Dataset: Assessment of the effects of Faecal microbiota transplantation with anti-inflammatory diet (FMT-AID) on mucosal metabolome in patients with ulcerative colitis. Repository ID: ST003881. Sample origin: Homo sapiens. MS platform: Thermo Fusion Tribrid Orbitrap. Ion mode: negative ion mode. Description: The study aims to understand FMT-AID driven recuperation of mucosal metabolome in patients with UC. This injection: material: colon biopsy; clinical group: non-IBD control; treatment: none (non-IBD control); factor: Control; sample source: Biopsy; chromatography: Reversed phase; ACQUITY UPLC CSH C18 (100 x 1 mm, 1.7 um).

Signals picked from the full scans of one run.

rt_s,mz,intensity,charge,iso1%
210,209.9354,5.6e3,-,-
212,343.0478,2.5e4,-,-
212,225.8974,2.3e4,-,-
212,307.8907,1.7e4,-,-
212,309.8701,1.5e4,-,-
212,100.0038,1.0e4,-,-
212,631.0579,7.2e3,-,-
212,306.0216,7.1e3,-,-
212,152.9957,7.0e3,-,-
212,262.9118,6.8e3,-,-
212,196.9411,5.7e3,-,-
212,166.9432,5.6e3,-,-
214,609.0758,2.8e4,1,19
214,97.9593,1.1e4,-,-
214,419.1003,9.1e3,-,-
214,201.0881,8.5e3,-,-
214,159.0298,7.4e3,-,-
214,283.9134,7.2e3,-,-
214,277.8769,6.9e3,-,-
214,441.9696,6.9e3,-,-
214,145.0141,6.5e3,-,-
214,486.0843,6.1e3,-,-
214,89.0265,6.0e3,-,-
214,173.1183,5.9e3,-,-
214,123.9463,5.7e3,-,-
214,200.0565,5.4e3,-,-
215,273.0730,6.3e4,-,-
215,91.0132,4.2e4,-,-
215,227.0675,2.8e4,-,-
215,205.9359,1.9e4,-,-
215,372.9740,1.7e4,-,-
215,290.0632,1.7e4,-,-
215,89.0335,1.6e4,-,-
215,263.0442,1.5e4,-,-
215,162.9337,1.1e4,-,-
215,148.9187,9.7e3,-,-
215,88.0120,9.5e3,-,-
215,320.0731,9.1e3,-,-
215,91.0079,8.8e3,-,-
215,112.9871,8.4e3,-,-
215,164.8954,8.1e3,-,-
215,359.8712,7.8e3,-,-
215,225.0171,7.8e3,-,-
217,304.0342,5.4e4,2,21
217,310.9312,4.1e4,-,-
217,352.8538,1.7e4,-,-
217,254.9171,1.3e4,-,-
217,236.9266,1.1e4,-,-
217,376.0864,9.7e3,-,-
217,375.8781,9.1e3,-,-
217,155.0713,7.9e3,-,-
217,155.0349,7.6e3,-,-
217,322.8869,7.2e3,-,-
217,480.0675,6.6e3,-,-
217,187.8888,6.3e3,-,-
219,237.0882,1.7e4,-,-
219,372.9015,1.4e4,-,-
219,332.0989,1.1e4,-,-
219,377.0410,9.1e3,-,-
219,286.9699,6.9e3,-,-
219,226.9661,6.8e3,-,-
219,91.0991,5.4e3,-,-
221,98.9557,6.9e4,-,-
221,305.0182,5.1e4,-,-
221,91.0050,4.4e4,-,-
221,520.2416,1.8e4,-,-
221,260.0236,1.8e4,-,-
221,391.0163,1.6e4,-,-
221,294.9838,1.0e4,-,-
221,238.9969,9.8e3,-,-
221,159.1026,7.4e3,-,-
221,168.0302,5.5e3,-,-
223,145.0505,9.1e4,-,-
223,497.1140,6.1e4,1,22
223,191.0561,5.5e4,-,-
223,527.0940,2.4e4,-,-
223,465.1031,2.1e4,-,-
223,98.0246,1.4e4,-,-
223,492.1221,1.2e4,-,-
223,559.0845,1.0e4,-,-
223,188.8876,9.2e3,-,-
223,213.0381,9.2e3,-,-
223,259.0437,9.2e3,-,-
223,565.1016,8.9e3,-,-
223,135.9019,6.9e3,-,-
224,237.0915,5.8e4,-,-
224,99.0086,4.9e4,-,-
224,248.9606,4.0e4,-,-
224,91.0134,3.7e4,-,-
224,378.0980,1.2e4,-,-
224,313.0924,9.7e3,-,-
224,79.9572,9.5e3,-,-
224,118.0508,8.3e3,-,-
224,240.8710,8.0e3,-,-
224,117.9189,6.6e3,-,-
226,134.0471,5.7e4,-,-
226,475.1320,3.7e4,-,-
226,266.0898,2.8e4,-,-
226,379.0566,2.0e4,-,-
226,325.0726,1.7e4,-,-
